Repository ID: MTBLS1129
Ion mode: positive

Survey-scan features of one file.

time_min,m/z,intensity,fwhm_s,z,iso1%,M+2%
1.87,327.060,2.6e4,2,2,27,-
1.87,136.062,2.1e4,2,-,-,-
1.87,334.519,2.0e4,2,-,-,-
1.87,388.000,1.9e4,3,-,-,-
1.87,346.533,9.0e3,3,-,-,-
1.88,112.050,3.5e4,3,-,-,-
1.88,413.203,1.6e4,3,1,22,-
1.88,252.071,1.6e4,3,-,-,-
1.88,556.004,1.1e4,2,-,-,-
1.88,263.068,7.7e4,3,1,9,-
1.88,152.057,5.9e4,2,-,-,-
1.88,669.105,3.4e4,2,1,19,4
1.88,354.030,3.1e4,2,2,24,-
1.88,502.027,1.7e4,3,1,15,-
1.88,251.519,1.5e4,3,-,-,-
1.88,153.041,1.1e4,2,-,-,-
1.88,335.057,9.8e3,2,-,-,-
1.89,479.580,3.2e4,2,2,41,-
1.89,498.555,1.7e4,2,2,54,-
1.89,252.074,1.3e4,3,-,-,-
1.89,284.161,1.2e4,2,-,-,-
1.89,310.176,1.5e4,6,1,21,-
1.90,245.058,1.3e4,3,-,-,-
1.90,487.042,8.9e3,3,-,-,-
1.90,149.060,4.3e4,3,-,-,-
1.90,654.096,2.5e4,2,-,-,-
1.90,188.068,1.3e4,2,-,-,-
1.90,279.096,9.4e3,4,-,-,-
1.90,234.059,9.0e3,3,1,23,-
1.91,95.050,7.8e4,2,1,6,-
1.91,118.065,7.7e4,2,-,-,-
1.91,250.038,6.2e4,3,1,11,-
1.91,120.336,5.7e4,2,-,-,-
1.91,369.112,4.0e4,2,1,18,-
1.91,102.046,3.6e4,2,-,-,-
1.91,91.054,3.0e4,2,1,7,-
1.91,131.049,1.8e4,2,1,12,-
1.91,93.069,1.8e4,2,-,-,-
1.91,120.879,1.6e4,1,-,-,-
1.91,77.038,1.6e4,2,-,-,-
1.91,267.029,1.5e4,3,-,-,-
1.91,204.032,1.3e4,3,-,-,-
1.91,302.001,1.1e4,3,-,-,-
1.91,572.135,9.0e3,2,-,-,-
1.91,333.990,8.9e3,3,-,-,-
1.91,119.071,2.2e4,2,-,-,-
1.91,247.128,1.2e4,2,-,-,-
1.92,550.117,2.9e4,2,1,18,-
1.92,439.599,1.6e4,2,-,-,-
1.92,320.436,1.4e4,3,-,-,-
1.92,294.537,1.3e4,3,-,-,-
1.92,426.578,1.2e4,2,-,-,-
1.92,281.113,1.0e4,3,-,-,-
1.92,458.569,9.6e3,3,-,-,-
1.92,589.139,4.4e4,2,1,20,-
1.92,314.049,1.1e4,2,-,-,-
1.92,476.037,8.7e3,2,-,-,-
1.93,573.146,3.9e4,2,1,14,4
1.93,306.052,3.0e4,2,2,21,-
1.93,462.100,2.2e4,2,1,18,-
1.93,287.079,8.7e3,2,-,-,-
1.93,336.068,3.7e4,2,1,10,-
1.93,440.092,1.0e4,3,2,32,-
1.94,367.151,3.5e4,2,1,19,-
1.94,617.203,1.8e4,2,1,25,-
1.94,549.280,9.7e3,2,-,-,-
1.94,440.966,9.3e3,2,2,52,-
1.95,459.600,1.0e4,2,2,36,-
1.96,480.256,9.9e3,2,-,-,-
1.96,240.102,1.6e4,2,1,14,-
1.97,488.235,1.1e5,2,1,17,3
1.97,250.093,5.4e4,2,1,10,-
1.97,342.165,5.3e4,2,1,15,-
1.97,574.127,2.6e4,2,-,-,-
1.97,263.596,2.2e4,2,2,26,-
1.97,306.547,1.0e4,2,-,-,-
1.98,314.128,7.4e4,2,1,12,-
1.98,305.084,1.5e4,2,-,-,-
1.98,589.780,1.5e4,2,1,19,-
1.98,255.091,1.4e4,1,-,-,-
1.98,371.541,1.2e4,2,3,60,-
1.98,328.697,1.7e4,3,2,47,-
1.98,408.220,1.5e4,2,2,42,-
1.98,509.219,1.2e4,2,2,44,-
1.98,316.684,9.4e3,2,2,33,-
1.99,479.727,9.0e3,2,-,-,-
1.99,370.206,1.2e4,2,3,62,-
1.99,423.234,9.5e3,2,-,-,-
2.00,295.517,8.9e3,2,-,-,-
2.01,364.876,1.3e5,2,3,56,-
2.01,546.807,2.5e4,2,2,57,-
2.01,375.211,9.0e3,2,-,-,-
2.02,298.043,8.9e4,1,1,15,-
2.02,279.093,5.2e4,1,-,-,-
2.02,316.054,3.6e4,2,1,11,-
2.02,198.939,2.0e4,1,-,-,-
2.02,273.955,1.4e4,8,-,-,-
2.02,429.255,1.3e4,3,-,-,-
2.02,188.918,1.3e4,1,-,-,-
2.02,194.153,1.2e4,98,-,-,-
2.02,77.038,1.1e4,1,-,-,-
2.02,231.907,1.0e4,8,-,-,-
2.02,151.035,9.6e3,55,-,-,-
2.04,427.225,1.3e4,2,2,47,-
2.05,319.136,2.0e4,5,-,-,-
2.05,472.239,2.8e4,2,1,21,6
2.05,247.128,1.4e4,2,-,-,-
2.06,376.172,9.4e3,2,-,-,-
2.07,295.130,4.8e4,2,1,13,-
2.08,360.201,3.7e4,2,3,53,-
2.08,318.167,1.7e4,2,2,28,-
2.08,513.093,1.1e4,3,1,21,-
2.10,128.045,3.4e4,2,-,-,-
2.11,242.100,1.6e4,2,-,-,-
2.11,348.172,9.7e3,2,-,-,-
2.11,220.117,4.0e4,2,1,11,-
2.12,230.141,8.3e4,2,1,12,-
2.13,262.130,3.0e4,2,1,11,-
2.13,280.160,2.5e4,2,-,-,-
2.14,384.316,7.1e4,2,-,-,-
2.14,384.469,2.3e4,1,-,-,-
2.14,359.196,2.0e4,2,-,-,-
2.14,258.094,1.9e4,2,1,13,-
2.14,422.063,1.6e4,2,-,-,-
2.14,406.095,1.4e4,2,1,15,-
2.14,162.077,1.3e4,2,-,-,-
2.14,300.690,9.8e3,2,2,36,-
2.15,803.412,1.3e4,2,1,39,-
2.15,468.064,1.2e4,2,-,-,-
2.15,450.265,8.7e3,2,2,53,-
2.15,247.128,5.8e4,2,-,-,-
2.15,424.195,2.1e4,2,2,46,-
2.15,201.123,1.3e4,3,-,-,-
2.16,120.081,3.2e4,2,1,8,-
2.16,223.109,2.4e4,2,-,-,-
2.16,128.019,1.4e4,77,-,-,-
2.16,635.805,1.1e4,2,2,71,-
2.16,431.530,9.3e3,2,3,75,-
2.17,232.154,1.5e4,3,-,-,-
2.17,255.944,1.2e4,18,-,-,-
2.18,406.235,8.7e3,2,3,61,-
2.18,139.018,9.9e3,122,-,-,-
2.19,408.884,2.1e4,2,3,63,-
2.19,302.122,1.3e4,2,-,-,-
2.19,543.622,9.4e3,3,3,94,-
2.20,207.110,1.4e4,2,-,-,-
2.22,334.161,5.5e4,2,1,15,-
2.22,262.130,1.4e4,2,-,-,-
2.22,417.245,8.9e4,2,1,17,4
2.22,297.169,5.2e4,2,2,31,-
2.22,197.067,1.4e4,2,-,-,-
2.22,482.761,9.2e3,2,2,56,-
2.23,517.260,5.1e4,3,1,21,-
2.23,472.756,4.0e4,3,2,47,-
2.23,384.185,3.4e4,2,2,33,-
2.23,729.412,2.6e4,2,1,33,-
2.23,630.347,1.7e4,2,1,29,-
2.23,256.459,1.6e4,2,3,41,-
2.23,356.205,1.1e4,2,2,39,-
2.24,302.195,3.3e4,2,-,-,-
2.26,403.877,1.2e4,2,3,59,-
2.26,185.022,9.4e3,21,-,-,-
2.26,586.336,3.1e4,2,2,57,-
2.26,480.260,1.4e4,2,2,46,-
2.26,536.801,9.1e3,2,2,48,-
2.27,229.155,2.2e4,2,-,-,-
2.28,454.740,2.0e4,2,2,40,-
2.28,181.072,1.2e4,2,-,-,-
2.28,290.172,1.1e4,2,1,16,-
2.28,297.493,1.1e4,2,3,45,-
2.29,501.256,1.6e4,3,-,-,-
2.29,560.773,8.5e3,2,2,59,-
2.29,340.684,2.6e4,3,1,10,-
2.29,500.927,2.1e4,3,3,70,-
2.29,446.260,1.4e4,4,1,27,-
2.30,261.130,1.2e5,2,1,9,-
2.30,298.097,7.7e4,2,1,10,4
2.30,136.062,2.1e4,2,-,-,-
2.30,239.149,1.3e4,2,-,-,-
2.30,142.976,2.3e4,24,-,-,-
2.30,544.056,9.1e3,2,-,-,-
2.31,571.308,1.3e4,2,2,34,-
2.31,494.261,1.2e4,2,-,-,-
2.31,255.942,1.1e4,4,-,-,-
2.31,571.058,1.0e4,2,2,38,-
2.31,494.009,9.7e3,2,2,66,-
2.31,477.257,9.4e3,2,-,-,-
2.31,341.186,2.7e4,2,-,-,-
2.31,375.185,1.6e4,2,1,22,-
2.31,569.071,9.2e3,2,2,85,-
2.32,551.558,1.5e4,3,-,-,-
2.32,551.309,1.3e4,2,2,69,-
2.32,393.971,1.1e4,2,2,39,-
2.32,569.318,1.1e4,2,-,-,-
2.32,524.959,8.7e3,2,3,78,-
2.32,394.230,8.6e3,3,-,-,-
2.33,348.176,2.2e4,3,1,18,-
2.33,276.181,2.1e4,2,-,-,-
2.33,229.155,2.0e4,3,-,-,-
2.33,485.359,6.7e4,2,1,24,-
